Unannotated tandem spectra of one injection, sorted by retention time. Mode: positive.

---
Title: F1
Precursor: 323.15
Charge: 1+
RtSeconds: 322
m_z: [145.1010,157.1011,171.1168,189.1272,199.1119,203.1065,217.1225,231.1374,259.1330,277.1436,287.1279,291.1333,305.1387,323.1515]
intensity: [34.3,34.9,35.5,35.5,43.9,35.7,49.9,34.4,71.7,43.1,47.4,35.8,70.8,100.0]

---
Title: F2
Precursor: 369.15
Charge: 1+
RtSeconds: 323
m_z: [159.1172,173.0958,203.1072,217.1223,231.1017,245.1178,259.1331,273.1123,287.1273,291.1223,305.1376,323.1499,333.1329,351.1432]
intensity: [55.6,52.8,76.3,51.2,74.2,67.3,58.9,77.4,83.5,81.8,100.0,60.2,87.3,85.4]

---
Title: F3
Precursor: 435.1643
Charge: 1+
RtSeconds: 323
m_z: [109.0651,157.1011,211.1115,227.1071,255.1383,311.1277,325.1432,353.1744,371.1506,389.1611,399.1823,403.1437,417.1506,435.1678]
intensity: [13.9,14.3,14.5,14.9,14.9,17.7,15.3,13.2,19.5,15.2,15.2,13.1,31.1,100.0]

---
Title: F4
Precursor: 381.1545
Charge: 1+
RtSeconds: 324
m_z: [164.0710,215.1069,229.1222,257.1163,271.1324,275.1282,299.1276,303.1228,317.1384,335.1492,345.1333,345.1709,363.1445,381.1543]
intensity: [31.3,30.3,48.0,40.9,37.2,29.6,50.9,41.0,65.8,38.4,41.7,32.5,71.8,100.0]

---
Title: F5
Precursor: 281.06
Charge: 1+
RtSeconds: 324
m_z: [133.1009,143.0731,175.1120,189.1273,203.1068,217.1230,221.9916,222.1491,235.1328,263.1269,264.1592]
intensity: [3.0,12.3,3.9,3.1,3.5,4.6,100.0,23.4,4.4,6.8,13.7]

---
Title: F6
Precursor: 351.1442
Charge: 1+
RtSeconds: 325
m_z: [157.1014,199.1120,227.1071,245.1165,259.1316,273.1125,287.1281,287.1638,305.1383,315.1225,315.1585,333.1338,333.1709,351.1451]
intensity: [30.5,33.4,32.2,37.0,39.4,33.0,60.7,32.6,55.8,41.1,32.4,78.1,33.8,100.0]

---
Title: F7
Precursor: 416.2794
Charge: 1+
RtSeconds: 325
m_z: [86.0967,104.1071,124.9998,184.0736,190.1593,274.2162,303.1237,321.1337,363.1442,381.1571,384.2187,398.1525,398.2702,416.2808]
intensity: [14.8,64.5,5.3,72.7,18.7,18.1,6.1,5.9,5.5,7.9,7.3,5.8,38.8,100.0]

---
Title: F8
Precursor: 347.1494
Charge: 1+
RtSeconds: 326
m_z: [157.1012,171.1169,185.0965,203.1063,227.1070,241.1229,255.1381,273.1492,283.1331,287.1300,301.1430,329.1390,329.1772,347.1503]
intensity: [16.2,14.5,14.4,14.4,14.9,14.2,26.1,15.0,22.1,16.5,33.4,34.3,14.1,100.0]

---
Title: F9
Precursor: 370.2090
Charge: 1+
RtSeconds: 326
m_z: [89.0598,145.0858,181.0721,208.1196,222.1349,250.1301,335.1484,370.2083]
intensity: [11.7,3.1,3.3,100.0,4.0,5.4,3.9,88.9]

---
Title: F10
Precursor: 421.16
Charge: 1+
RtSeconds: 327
m_z: [178.0500,251.0819,257.0942,269.0915,293.0922,311.1016,325.1180,327.1336,339.1606,343.1289,357.1341,371.1204,385.1358,403.1469]
intensity: [8.4,13.8,5.8,13.6,6.6,10.7,53.5,11.8,4.2,100.0,8.5,8.0,25.9,43.8]

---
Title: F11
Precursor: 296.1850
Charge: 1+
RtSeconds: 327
m_z: [95.0856,119.0858,145.1013,175.1120,187.1121,203.1068,204.1384,207.1383,208.1194,232.1334,264.1233,264.1591,278.1398,296.1873]
intensity: [11.6,8.4,7.7,17.6,10.1,14.1,9.2,9.0,9.8,7.0,7.2,8.8,9.4,100.0]

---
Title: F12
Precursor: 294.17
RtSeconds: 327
m_z: [80.0497,95.0856,119.0856,140.0709,145.1012,166.0865,173.0963,177.0910,202.1227,205.1228,230.1175,234.1491,262.1439,294.1699]
intensity: [61.1,64.5,16.3,22.7,24.2,13.9,16.3,15.4,40.4,21.4,13.0,21.6,20.0,100.0]

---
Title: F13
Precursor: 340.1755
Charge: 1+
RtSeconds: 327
m_z: [80.0496,95.0856,119.0857,133.1012,175.1119,202.1228,203.1067,234.1484,262.1439,280.1547,294.1694,308.1490,323.1492,340.1768]
intensity: [18.2,32.5,17.1,20.0,32.9,21.1,36.8,19.5,24.1,22.9,58.2,17.7,20.6,100.0]

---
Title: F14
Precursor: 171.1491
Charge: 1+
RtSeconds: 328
m_z: [83.0857,89.0710,171.1493]
intensity: [12.9,76.4,100.0]

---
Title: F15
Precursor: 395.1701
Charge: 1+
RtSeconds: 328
m_z: [215.1063,229.1220,243.1385,271.1327,285.1461,289.1434,299.1279,313.1428,317.1386,331.1545,349.1654,359.1496,377.1612,395.1722]
intensity: [39.8,34.4,36.2,46.7,38.1,35.7,45.1,51.4,53.3,82.6,43.1,64.8,78.8,100.0]

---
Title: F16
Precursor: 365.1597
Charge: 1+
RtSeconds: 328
m_z: [213.1276,227.1065,241.1228,255.1384,273.1491,283.1325,287.1280,301.1437,305.1393,319.1541,329.1382,333.1429,347.1504,365.1618]
intensity: [31.5,29.7,39.2,36.9,38.4,37.5,38.3,60.4,30.0,43.5,38.1,31.6,70.2,100.0]

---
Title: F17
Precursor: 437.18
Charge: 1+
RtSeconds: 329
m_z: [119.0859,183.1170,211.1123,229.1224,257.1176,295.1318,313.1428,327.1597,341.1397,355.1541,359.1504,373.1695,401.1602,419.1757]
intensity: [59.9,56.0,45.9,43.2,44.7,45.5,63.4,45.8,51.2,57.1,73.7,61.8,93.1,100.0]

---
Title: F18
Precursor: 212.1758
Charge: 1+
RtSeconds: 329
m_z: [152.1436,170.1542,171.1494,212.1760]
intensity: [43.7,100.0,5.1,81.1]

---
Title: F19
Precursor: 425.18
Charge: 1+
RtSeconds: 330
m_z: [241.1234,255.1387,273.1119,283.1323,301.1070,301.1435,315.1231,329.1391,343.1545,347.1508,361.1251,361.1689,389.1638,407.1766]
intensity: [66.9,70.6,81.4,73.5,65.6,91.6,89.9,100.0,98.2,70.4,66.3,83.8,78.9,99.1]

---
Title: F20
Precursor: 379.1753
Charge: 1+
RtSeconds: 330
m_z: [227.1075,241.1222,255.1381,269.1190,269.1524,287.1279,297.1482,315.1584,333.1347,333.1681,343.1542,361.1273,361.1660,379.1783]
intensity: [39.2,38.0,43.8,38.4,41.8,43.0,44.6,58.2,38.6,41.0,49.8,58.1,74.9,100.0]

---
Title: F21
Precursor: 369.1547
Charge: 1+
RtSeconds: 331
m_z: [159.1170,203.1066,217.1226,227.1071,231.1020,245.1175,259.1328,273.1118,287.1274,291.1227,305.1378,323.1487,333.1331,351.1447]
intensity: [55.0,60.1,58.7,53.0,67.4,89.9,81.4,94.8,66.4,76.5,96.5,59.0,82.9,100.0]

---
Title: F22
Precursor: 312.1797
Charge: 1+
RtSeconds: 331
m_z: [80.0497,94.0652,95.0856,119.0856,140.0707,145.1013,166.0864,177.0911,191.1068,202.1227,205.1225,234.1490,262.1436,294.1696]
intensity: [46.9,9.4,48.1,9.9,17.7,14.1,12.4,10.9,9.8,27.3,18.6,19.3,17.9,100.0]

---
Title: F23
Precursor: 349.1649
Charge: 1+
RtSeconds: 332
m_z: [157.1017,215.1070,225.1283,229.1224,243.1382,257.1169,271.1329,285.1486,303.1229,303.1593,313.1438,331.1188,331.1552,349.1667]
intensity: [27.8,32.9,31.3,29.5,31.7,26.0,28.1,48.1,34.1,44.1,30.8,32.6,68.6,100.0]

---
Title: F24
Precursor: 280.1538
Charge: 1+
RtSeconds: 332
m_z: [105.0702,119.0859,133.1013,147.1170,157.1013,175.1119,185.0965,188.1070,202.1226,207.1382,248.0911,248.1279,262.1442,280.1551]
intensity: [15.8,11.3,100.0,48.5,14.9,52.0,11.1,87.1,22.7,73.5,28.1,13.4,59.7,46.0]

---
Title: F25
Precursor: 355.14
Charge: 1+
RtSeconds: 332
m_z: [157.1013,159.1161,189.0912,203.1065,217.0865,231.1019,245.1178,249.1122,259.0967,273.1123,277.1073,291.1228,319.1544,337.1255]
intensity: [56.2,61.3,87.4,79.7,56.2,100.0,70.8,58.1,74.5,59.4,74.5,84.0,59.7,79.9]

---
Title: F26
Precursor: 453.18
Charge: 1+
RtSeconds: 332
m_z: [81.0338,105.0699,109.0647,127.0393,163.0754,218.9579,283.1321,371.1475,375.1459,389.1602,417.1518,435.1602,447.3484,453.1799]
intensity: [30.2,42.8,31.6,35.6,30.1,54.9,29.9,45.8,40.8,55.5,43.4,49.1,34.0,100.0]

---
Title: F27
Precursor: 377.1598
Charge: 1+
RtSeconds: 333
m_z: [109.0649,225.1272,227.1072,267.1388,271.1331,285.1489,299.1281,313.1434,331.1552,341.1386,345.1409,359.1498,359.1896,377.1601]
intensity: [21.9,18.3,19.5,22.6,24.4,24.7,22.9,40.6,29.3,20.7,20.0,46.8,20.4,100.0]

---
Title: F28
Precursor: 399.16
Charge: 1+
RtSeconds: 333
m_z: [157.1017,173.0958,189.0911,215.1074,243.1008,257.1180,261.1104,275.1270,303.1226,317.1392,321.1342,335.1530,363.1407,381.1525]
intensity: [59.1,60.3,58.0,68.8,67.4,58.1,66.0,57.9,100.0,68.3,75.1,64.6,72.3,64.5]

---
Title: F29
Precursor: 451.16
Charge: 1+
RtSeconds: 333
m_z: [109.0651,184.0735,227.1076,239.1061,299.1273,313.1431,327.1229,369.1703,387.1823,397.1645,419.1397,433.1487,433.2015,451.1537]
intensity: [21.8,22.5,23.1,21.3,27.8,28.5,23.7,30.1,22.0,21.1,24.0,38.2,27.7,100.0]

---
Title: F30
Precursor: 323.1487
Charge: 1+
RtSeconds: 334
m_z: [161.0964,171.1166,189.0911,199.1125,203.1065,217.1224,231.1379,241.1220,245.1165,259.1329,277.1437,287.1279,305.1389,323.1486]
intensity: [31.8,32.4,31.6,33.3,35.6,43.3,39.0,32.7,40.3,63.9,43.4,32.9,62.7,100.0]

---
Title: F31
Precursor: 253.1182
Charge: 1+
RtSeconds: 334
m_z: [133.0760,134.0838,145.0761,147.0554,161.0711,189.0660,193.0975,194.1051,221.0924,253.1183]
intensity: [3.8,1.6,1.3,3.0,35.7,6.1,11.9,9.3,19.0,100.0]

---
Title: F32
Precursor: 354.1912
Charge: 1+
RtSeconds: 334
m_z: [80.0497,88.0394,95.0856,140.0707,161.0963,166.0865,175.1121,202.1227,203.1069,205.1226,234.1491,262.1437,294.1696,354.1920]
intensity: [20.8,42.9,33.9,11.9,12.1,15.0,15.8,24.8,16.5,11.6,16.8,26.1,82.6,100.0]

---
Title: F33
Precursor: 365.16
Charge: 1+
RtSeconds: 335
m_z: [171.1172,173.0965,213.1280,241.1223,255.1383,259.1332,273.1487,283.1331,287.1283,301.1435,319.1545,329.1382,347.1500,365.1614]
intensity: [37.5,34.8,28.6,33.6,32.0,34.6,31.7,33.3,32.4,59.9,46.9,43.8,59.9,100.0]

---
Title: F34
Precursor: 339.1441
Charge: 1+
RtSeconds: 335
m_z: [159.1169,173.0960,201.0907,215.1074,219.1026,233.1171,243.1020,247.1331,261.1113,275.1282,293.1383,303.1227,321.1340,339.1436]
intensity: [42.1,37.3,42.7,49.8,41.8,44.5,39.6,40.2,51.0,63.5,55.1,37.5,68.4,100.0]

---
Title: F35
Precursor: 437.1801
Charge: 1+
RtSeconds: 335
m_z: [173.0965,239.1071,281.1172,295.1326,299.1279,309.1480,313.1430,327.1595,341.1392,359.1499,373.1686,401.1567,405.1655,419.1731]
intensity: [68.2,66.8,77.7,87.5,81.5,82.9,92.9,73.4,93.3,68.0,89.2,71.8,83.2,100.0]

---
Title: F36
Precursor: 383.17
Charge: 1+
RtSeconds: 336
m_z: [173.0964,189.0915,217.1229,231.1019,259.1341,273.1494,287.1277,301.1432,305.1386,319.1547,337.1624,347.1492,365.1603,383.1732]
intensity: [51.9,46.2,48.6,46.2,57.4,49.5,68.7,71.2,46.4,100.0,44.1,82.4,72.9,54.5]

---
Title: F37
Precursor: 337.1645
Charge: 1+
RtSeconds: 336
m_z: [157.1018,203.1066,217.1225,231.1014,231.1381,255.1376,273.1131,273.1485,291.1230,291.1592,301.1432,319.1176,319.1547,337.1648]
intensity: [35.8,35.6,39.2,41.6,34.6,33.0,36.4,57.0,41.3,44.9,49.1,47.3,100.0,86.5]

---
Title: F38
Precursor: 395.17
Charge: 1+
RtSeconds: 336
m_z: [229.1221,257.1165,271.1332,285.1477,289.1432,299.1279,313.1432,317.1394,331.1545,341.1393,349.1656,359.1497,377.1622,395.1693]
intensity: [29.9,31.4,42.3,28.0,28.1,33.3,40.9,40.4,47.0,28.7,34.8,47.3,52.3,100.0]

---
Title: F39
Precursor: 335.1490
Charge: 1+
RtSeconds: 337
m_z: [157.1014,187.1119,211.1122,215.1070,229.1225,243.1378,249.1246,257.1162,271.1331,289.1439,299.1275,317.1390,317.1757,335.1499]
intensity: [26.0,32.6,23.5,28.0,37.4,28.4,29.3,27.7,40.3,49.5,23.8,61.5,31.7,100.0]

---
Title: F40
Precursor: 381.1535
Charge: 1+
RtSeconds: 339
m_z: [157.1017,211.1131,215.1069,229.1228,257.1167,285.1125,299.1276,299.1638,303.1230,317.1387,335.1492,345.1338,363.1416,381.1546]
intensity: [55.2,51.2,68.7,71.0,71.3,56.3,60.6,50.9,62.4,100.0,75.8,78.0,84.9,74.4]

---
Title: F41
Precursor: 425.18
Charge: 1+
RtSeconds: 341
m_z: [109.0651,119.0858,241.1236,269.1174,283.1324,287.1276,315.1227,329.1387,343.1552,347.1508,361.1690,389.1613,407.1714,407.2189]
intensity: [38.8,38.7,40.8,34.4,47.3,37.3,36.5,42.3,49.7,38.9,45.4,51.4,34.9,100.0]

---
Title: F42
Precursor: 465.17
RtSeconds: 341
m_z: [107.0858,119.0858,157.1014,184.0740,229.1230,241.1227,255.1020,297.1481,341.1385,369.1347,387.1440,433.1463,447.1596,447.3469]
intensity: [97.9,98.0,75.8,76.9,70.6,75.6,76.0,75.9,75.1,100.0,98.6,80.0,90.6,81.1]

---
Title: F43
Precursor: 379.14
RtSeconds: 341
m_z: [241.1220,255.1378,273.1482,287.1288,287.1649,297.1492,301.1445,315.1237,315.1599,333.1341,333.1710,343.1561,361.1661,379.1383]
intensity: [26.2,27.1,25.1,26.7,24.5,25.8,28.9,29.5,48.0,24.9,32.2,44.5,49.6,100.0]

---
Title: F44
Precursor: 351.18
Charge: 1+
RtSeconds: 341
m_z: [227.1071,241.1226,245.1168,259.1329,273.1120,287.1280,287.1638,305.1381,315.1226,315.1587,319.0840,333.1335,333.1699,351.1827]
intensity: [59.4,60.1,63.3,58.1,58.0,76.8,62.4,83.1,52.8,68.5,57.3,100.0,63.2,64.6]

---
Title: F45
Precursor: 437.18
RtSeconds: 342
m_z: [119.0855,239.1073,253.1220,299.1277,309.1475,313.1434,327.1592,355.1534,359.1521,373.1683,391.1776,401.1598,405.1626,419.1732]
intensity: [38.0,35.8,39.8,45.2,37.5,43.4,40.1,46.6,52.0,45.1,36.4,62.5,47.7,100.0]

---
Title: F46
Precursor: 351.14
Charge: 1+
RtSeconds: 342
m_z: [157.1014,217.1219,227.1073,245.1165,259.1318,283.1069,287.1281,305.1385,315.1588,319.0840,319.1230,333.1336,333.1707,351.1437]
intensity: [31.3,31.1,29.8,35.1,33.4,37.1,37.7,44.9,34.9,32.2,29.8,61.0,38.0,100.0]

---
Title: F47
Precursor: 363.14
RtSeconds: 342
m_z: [171.1165,211.1120,257.1175,257.1530,271.1338,285.1126,299.1285,299.1638,317.1386,317.1748,327.1594,345.1338,345.1716,363.1433]
intensity: [22.7,27.8,24.3,22.4,20.7,20.7,32.9,34.2,34.4,27.3,25.0,33.7,45.6,100.0]

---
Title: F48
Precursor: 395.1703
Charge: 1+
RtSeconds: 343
m_z: [119.0857,229.1225,243.1383,257.1174,271.1328,289.1439,299.1278,313.1430,317.1385,331.1539,349.1660,359.1496,377.1603,395.1722]
intensity: [42.8,45.7,45.4,46.7,62.3,44.7,42.9,69.1,73.0,100.0,49.8,74.9,83.7,91.7]

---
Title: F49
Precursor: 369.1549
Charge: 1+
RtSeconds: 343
m_z: [119.0858,185.0967,203.1067,231.1017,245.1175,259.1327,263.1259,273.1121,287.1274,291.1229,305.1381,309.1899,333.1328,351.1441]
intensity: [51.6,48.4,66.2,60.6,68.8,77.5,48.7,60.6,55.0,71.4,100.0,77.3,78.0,74.8]

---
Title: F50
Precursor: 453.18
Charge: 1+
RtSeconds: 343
m_z: [119.0856,125.0597,215.1074,225.0913,227.1068,297.1480,311.1273,315.1231,329.1391,357.1324,375.1435,389.1606,447.3473,453.1770]
intensity: [25.7,26.6,27.3,24.8,25.7,28.8,24.6,27.1,35.6,29.2,36.6,27.9,26.5,100.0]

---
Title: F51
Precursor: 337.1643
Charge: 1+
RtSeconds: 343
m_z: [171.1167,189.0912,199.1119,217.1227,231.1013,245.1535,255.1384,273.1129,273.1485,291.1593,301.1438,319.1177,319.1547,337.1650]
intensity: [44.7,45.4,42.9,43.8,45.1,43.7,42.0,42.3,74.8,42.7,52.6,45.8,100.0,90.9]

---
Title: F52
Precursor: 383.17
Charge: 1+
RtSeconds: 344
m_z: [173.0960,191.1065,199.1113,231.1013,245.1173,259.1319,273.1488,287.1276,301.1427,305.1385,319.1537,347.1493,365.1611,383.1706]
intensity: [66.9,59.9,53.8,57.4,56.2,68.4,52.9,62.6,92.5,70.3,89.2,100.0,84.4,58.4]

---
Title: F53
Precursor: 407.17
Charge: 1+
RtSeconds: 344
m_z: [145.1014,269.1169,283.1322,297.1477,301.1434,315.1588,325.1437,329.1387,343.1546,361.1657,371.1469,375.1496,389.1631,407.1700]
intensity: [14.4,15.1,18.5,19.5,20.9,15.3,15.4,23.6,28.6,18.8,22.8,14.0,31.5,100.0]

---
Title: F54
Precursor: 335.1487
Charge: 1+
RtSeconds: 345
m_z: [145.1014,157.1014,159.1167,187.1113,201.1277,229.1216,243.1374,271.1332,275.1284,289.1435,299.1277,317.1396,317.1758,335.1486]
intensity: [18.0,21.3,19.6,22.1,18.1,23.3,30.3,33.4,19.1,43.0,22.0,47.6,21.9,100.0]

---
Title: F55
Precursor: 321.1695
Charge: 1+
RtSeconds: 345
m_z: [145.1012,159.1167,173.0961,187.1119,187.1483,215.1066,229.1223,257.1533,275.1284,275.1612,285.1484,303.1224,303.1594,321.1709]
intensity: [27.9,33.1,30.3,28.5,28.6,33.7,33.0,47.8,42.7,37.2,34.4,42.6,60.7,100.0]

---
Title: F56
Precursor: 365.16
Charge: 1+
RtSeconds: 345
m_z: [171.1173,199.1120,241.1225,255.1387,259.1332,273.1487,283.1328,287.1283,301.1436,305.1400,319.1546,329.1386,347.1501,365.1599]
intensity: [29.2,30.8,33.9,27.1,34.6,29.8,28.1,31.5,57.8,27.2,49.2,37.1,64.6,100.0]

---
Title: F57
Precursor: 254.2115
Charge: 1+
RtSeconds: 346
m_z: [98.0600,101.0598,116.0707,118.0863,130.0864,184.1334,186.1490,254.2118]
intensity: [3.5,100.0,4.1,88.0,9.5,12.7,54.6,92.8]

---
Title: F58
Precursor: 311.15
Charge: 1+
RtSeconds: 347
m_z: [105.0702,173.0957,187.1124,205.1225,219.1367,229.1222,233.1174,247.1322,251.1266,265.1422,275.1273,279.1350,293.1384,311.1478]
intensity: [42.8,56.9,45.9,70.8,47.3,45.6,72.9,72.9,43.2,48.3,64.6,81.4,100.0,99.4]

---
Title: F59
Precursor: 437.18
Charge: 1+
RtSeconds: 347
m_z: [119.0859,281.1175,295.1320,313.1432,327.1591,341.1401,355.1548,359.1498,373.1662,399.1631,401.1568,405.1591,405.2692,419.1723]
intensity: [53.0,49.1,43.4,61.0,55.9,43.1,55.1,75.3,65.2,100.0,82.3,55.4,54.4,76.2]

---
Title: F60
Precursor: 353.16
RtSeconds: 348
m_z: [173.0962,187.1118,201.1277,215.1070,229.1229,243.1385,271.1332,275.1278,289.1432,293.1389,307.1538,317.1384,335.1487,353.1584]
intensity: [36.6,41.8,34.4,39.4,62.9,54.9,47.0,63.7,68.1,36.2,39.9,63.5,81.8,100.0]

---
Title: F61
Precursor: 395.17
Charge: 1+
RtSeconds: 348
m_z: [123.0808,173.0962,215.1073,229.1219,271.1327,285.1487,299.1272,313.1433,317.1385,331.1544,349.1656,359.1494,377.1603,395.1719]
intensity: [42.7,49.7,47.7,46.5,60.4,52.7,49.3,51.2,70.9,76.3,53.1,82.2,83.8,100.0]

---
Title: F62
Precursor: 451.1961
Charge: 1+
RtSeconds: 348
m_z: [119.0855,173.0960,215.1066,227.1071,241.1224,257.1173,327.1231,327.1588,341.1760,355.1186,387.1831,415.1758,433.1971,447.3476]
intensity: [70.3,81.0,83.7,71.2,82.3,64.7,64.6,75.3,64.8,66.0,72.8,84.4,100.0,75.9]

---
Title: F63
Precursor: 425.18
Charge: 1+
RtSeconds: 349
m_z: [123.0805,213.0909,215.1067,241.1229,255.1390,283.1332,301.1434,329.1383,343.1546,347.1500,361.1675,371.1479,389.1558,407.1729]
intensity: [61.4,63.4,73.4,70.9,63.3,71.0,90.8,92.7,88.3,77.6,86.0,63.1,73.5,100.0]

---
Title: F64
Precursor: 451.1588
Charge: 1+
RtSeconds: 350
m_z: [107.0855,109.0649,157.1014,243.1016,267.1386,295.1322,309.1469,327.1583,355.1546,369.1704,373.1661,415.1800,419.1348,433.1946]
intensity: [63.4,61.3,61.7,66.7,61.4,60.0,63.1,60.2,61.7,91.3,68.7,74.3,76.1,100.0]

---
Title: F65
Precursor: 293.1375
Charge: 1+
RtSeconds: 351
m_z: [145.1013,159.0805,159.1173,173.0963,187.1119,201.1272,205.1225,215.1069,229.1223,233.1151,247.1326,275.1286,275.1648,293.1374]
intensity: [26.8,20.9,31.4,26.0,34.9,24.6,20.9,29.2,33.1,20.7,34.6,36.2,22.4,100.0]

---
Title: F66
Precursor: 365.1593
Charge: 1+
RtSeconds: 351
m_z: [199.1117,213.1277,227.1067,241.1227,255.1380,259.1323,273.1487,283.1325,287.1275,301.1432,319.1542,329.1375,347.1498,365.1602]
intensity: [24.5,26.9,28.2,31.8,35.1,27.5,26.7,28.5,36.0,43.7,45.8,36.0,57.1,100.0]

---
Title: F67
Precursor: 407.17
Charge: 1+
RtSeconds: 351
m_z: [131.0857,241.1237,255.1387,269.1523,283.1328,297.1478,315.1590,325.1434,329.1391,343.1541,361.1643,371.1471,389.1591,407.1698]
intensity: [19.4,20.5,23.5,20.8,32.0,28.5,22.5,27.7,20.8,35.5,27.5,23.9,50.0,100.0]

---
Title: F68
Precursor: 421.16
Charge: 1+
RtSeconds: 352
m_z: [178.0502,251.0816,257.0923,269.0916,293.0918,311.1001,325.1171,327.1320,343.1285,357.1310,357.1707,371.1175,385.1351,403.1446]
intensity: [6.4,13.5,6.2,11.7,6.8,11.7,57.8,8.3,100.0,6.5,5.5,6.9,29.0,38.6]

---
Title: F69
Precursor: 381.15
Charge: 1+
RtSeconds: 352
m_z: [215.1077,229.1224,257.1178,271.1332,285.1120,303.1228,317.1385,317.1742,335.1490,345.1346,345.1660,363.1415,363.1833,381.1528]
intensity: [19.6,22.6,23.3,22.7,18.9,20.7,32.0,19.4,18.9,21.0,19.9,29.5,20.3,100.0]

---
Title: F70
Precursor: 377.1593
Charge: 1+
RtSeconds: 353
m_z: [157.1011,183.1169,211.1122,225.1281,271.1331,285.1487,299.1277,313.1429,317.1391,331.1541,341.1389,345.1390,359.1494,377.1588]
intensity: [13.5,12.9,13.6,13.3,12.3,16.4,12.0,20.5,15.1,23.8,12.9,13.4,29.3,100.0]

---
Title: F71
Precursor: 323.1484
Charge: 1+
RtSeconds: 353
m_z: [157.1015,159.1171,171.1169,189.1277,203.1066,217.1221,231.1381,245.1171,259.1326,277.1436,287.1281,305.1382,305.1745,323.1481]
intensity: [30.5,29.2,35.3,32.6,38.8,44.7,44.8,39.1,54.6,47.3,38.1,61.0,42.2,100.0]

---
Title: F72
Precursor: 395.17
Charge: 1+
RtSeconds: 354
m_z: [243.1377,257.1171,271.1328,285.1484,289.1436,299.1279,313.1426,317.1387,331.1541,349.1655,359.1492,363.1514,377.1611,395.1700]
intensity: [37.5,47.5,55.9,42.9,37.8,39.5,51.7,44.9,67.9,43.1,54.8,55.6,84.5,100.0]

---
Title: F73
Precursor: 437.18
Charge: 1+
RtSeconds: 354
m_z: [95.0856,185.0960,253.1221,257.1180,267.1383,295.1324,299.1283,313.1426,341.1387,355.1542,359.1500,373.1677,401.1548,419.1686]
intensity: [47.1,55.7,59.1,55.1,46.4,50.0,50.9,64.4,62.5,72.3,62.7,68.1,70.6,100.0]

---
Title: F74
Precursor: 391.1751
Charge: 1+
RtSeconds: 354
m_z: [113.0601,149.0235,167.0347,253.1221,267.1378,271.1328,285.1482,313.1437,327.1229,327.1595,345.1720,355.1542,373.1660,391.1781]
intensity: [12.4,100.0,11.3,11.1,14.4,12.9,12.0,11.8,13.4,17.5,14.2,13.3,27.4,64.2]

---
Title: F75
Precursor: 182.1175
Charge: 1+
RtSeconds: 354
m_z: [105.0700,107.0729,122.0964,132.0808,150.0914,182.1176]
intensity: [6.0,3.1,10.3,13.1,100.0,93.9]

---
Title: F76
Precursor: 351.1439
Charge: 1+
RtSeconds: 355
m_z: [157.1013,171.1169,199.1113,227.1066,241.1216,245.1168,273.1119,287.1283,287.1642,305.1381,315.1586,333.1329,333.1700,351.1434]
intensity: [32.6,29.5,26.2,28.3,28.0,37.5,29.6,38.1,37.1,34.7,43.4,48.5,41.0,100.0]

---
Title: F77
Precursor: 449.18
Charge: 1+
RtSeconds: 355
m_z: [109.0648,119.0855,187.1118,189.0909,279.1376,325.1436,353.1385,367.1534,371.1504,385.1651,399.1442,403.1780,417.1575,431.1641]
intensity: [63.0,50.0,62.5,55.1,53.3,66.1,66.6,63.5,50.5,80.7,50.2,58.5,53.8,100.0]

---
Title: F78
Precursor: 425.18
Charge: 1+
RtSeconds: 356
m_z: [119.0858,241.1237,255.1391,259.1342,273.1117,283.1331,287.1277,301.1432,329.1389,343.1550,347.1496,361.1660,389.1581,407.1744]
intensity: [63.9,83.6,70.9,73.2,63.8,76.1,76.8,92.0,81.5,76.6,85.2,85.6,100.0,77.1]

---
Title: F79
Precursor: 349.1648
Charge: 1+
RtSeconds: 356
m_z: [136.0757,145.1011,157.1012,201.0906,229.1216,243.1384,257.1527,271.1328,285.1486,303.1221,303.1587,313.1433,331.1541,349.1655]
intensity: [34.3,21.7,22.6,24.6,25.5,25.2,36.2,30.5,52.8,23.1,45.0,34.1,61.7,100.0]

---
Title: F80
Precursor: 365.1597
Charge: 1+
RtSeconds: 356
m_z: [157.1014,171.1169,213.1274,241.1225,245.1170,255.1384,259.1329,283.1325,287.1275,301.1431,319.1541,329.1377,347.1497,365.1599]
intensity: [24.3,23.1,23.5,30.0,24.8,22.5,27.5,26.8,31.5,37.9,34.0,27.0,60.1,100.0]

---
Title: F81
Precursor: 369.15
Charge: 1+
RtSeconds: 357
m_z: [203.1068,217.0870,217.1225,231.1015,245.1174,273.1125,287.1275,291.1224,305.1374,309.1426,333.1337,337.1342,351.1423,369.1488]
intensity: [44.1,51.3,50.1,50.6,79.8,51.9,49.5,70.6,68.8,100.0,50.5,44.7,67.1,92.2]

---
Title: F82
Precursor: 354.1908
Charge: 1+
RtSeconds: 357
m_z: [80.0497,88.0393,95.0855,140.0706,166.0862,175.1117,202.1225,203.1067,205.1227,230.1174,234.1486,262.1435,294.1694,354.1917]
intensity: [18.2,39.7,29.3,12.1,12.4,16.8,23.5,17.2,10.5,12.5,16.9,24.5,81.1,100.0]

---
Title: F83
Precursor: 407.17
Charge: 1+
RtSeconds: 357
m_z: [241.1234,255.1380,265.1213,269.1170,283.1322,297.1479,301.1438,315.1588,329.1378,343.1550,361.1658,371.1460,389.1580,407.1696]
intensity: [21.0,20.3,20.5,23.5,27.7,25.6,23.3,21.6,30.7,33.8,28.3,24.6,45.3,100.0]

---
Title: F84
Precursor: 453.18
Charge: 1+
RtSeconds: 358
m_z: [95.0492,107.0856,109.0649,121.0649,184.0735,227.1072,311.1272,315.1227,329.1383,357.1346,375.1449,389.1580,447.3467,453.1764]
intensity: [21.6,23.7,22.6,25.3,28.4,27.0,25.1,23.6,26.6,24.3,31.4,24.8,21.4,100.0]

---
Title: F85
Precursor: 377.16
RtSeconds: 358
m_z: [201.0915,243.1375,253.1229,267.1374,271.1328,285.1486,299.1274,313.1427,313.1797,331.1541,341.1385,359.1487,359.1872,377.1593]
intensity: [13.2,12.7,18.2,13.1,16.7,21.3,19.5,27.2,14.2,24.4,18.2,31.5,18.4,100.0]

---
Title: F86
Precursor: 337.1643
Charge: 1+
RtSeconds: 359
m_z: [145.1013,171.1169,189.0911,203.1065,217.0860,231.1008,231.1374,245.1165,259.1324,273.1484,291.1593,301.1434,319.1539,337.1648]
intensity: [49.1,41.8,39.7,38.6,39.4,40.8,44.0,44.0,60.2,81.7,40.3,52.1,87.2,100.0]

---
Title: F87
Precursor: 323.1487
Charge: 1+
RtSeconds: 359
m_z: [157.1014,171.1170,199.1118,203.1066,217.1226,231.1381,245.1173,259.1331,263.1288,277.1438,287.1273,305.1380,305.1746,323.1487]
intensity: [24.5,30.6,29.2,30.6,41.4,31.5,29.8,48.4,24.5,39.6,31.3,54.5,30.2,100.0]

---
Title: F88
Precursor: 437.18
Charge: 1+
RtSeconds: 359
m_z: [197.1352,253.1220,271.1333,281.1174,285.1485,295.1321,341.1393,359.1512,373.1651,387.1451,391.1758,401.1566,405.1613,419.1741]
intensity: [67.7,59.7,64.5,59.3,66.5,68.6,81.5,83.3,63.7,61.6,68.6,88.2,64.3,100.0]

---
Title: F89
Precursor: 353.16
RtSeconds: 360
m_z: [119.0856,173.0964,187.1119,215.1070,229.1223,243.1384,257.1172,271.1330,275.1274,289.1432,307.1537,317.1383,335.1480,353.1591]
intensity: [41.6,43.2,62.0,56.6,70.2,45.2,43.8,47.6,67.0,90.5,63.2,71.4,86.5,100.0]

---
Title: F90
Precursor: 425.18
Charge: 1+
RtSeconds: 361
m_z: [95.0493,109.0646,173.0963,215.1071,231.1007,283.1327,287.1272,301.1432,315.1543,329.1384,343.1543,347.1483,389.1567,407.1754]
intensity: [63.0,64.3,72.0,66.3,64.9,76.1,81.1,74.0,64.9,81.2,79.2,85.3,82.2,100.0]

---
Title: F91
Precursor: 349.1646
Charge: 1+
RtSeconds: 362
m_z: [157.1014,171.1169,225.1275,229.1213,243.1372,257.1534,271.1326,285.1483,289.1435,303.1583,313.1427,331.1174,331.1541,349.1652]
intensity: [22.2,24.4,23.9,23.5,32.3,30.8,35.5,50.4,32.0,52.6,33.1,26.6,63.9,100.0]

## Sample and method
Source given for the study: environmental samples
Mass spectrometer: Q Exactive
Method: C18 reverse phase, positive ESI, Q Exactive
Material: seawater dissolved organic matter
Latitude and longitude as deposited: 34.85 N, 121.55 W
Extract: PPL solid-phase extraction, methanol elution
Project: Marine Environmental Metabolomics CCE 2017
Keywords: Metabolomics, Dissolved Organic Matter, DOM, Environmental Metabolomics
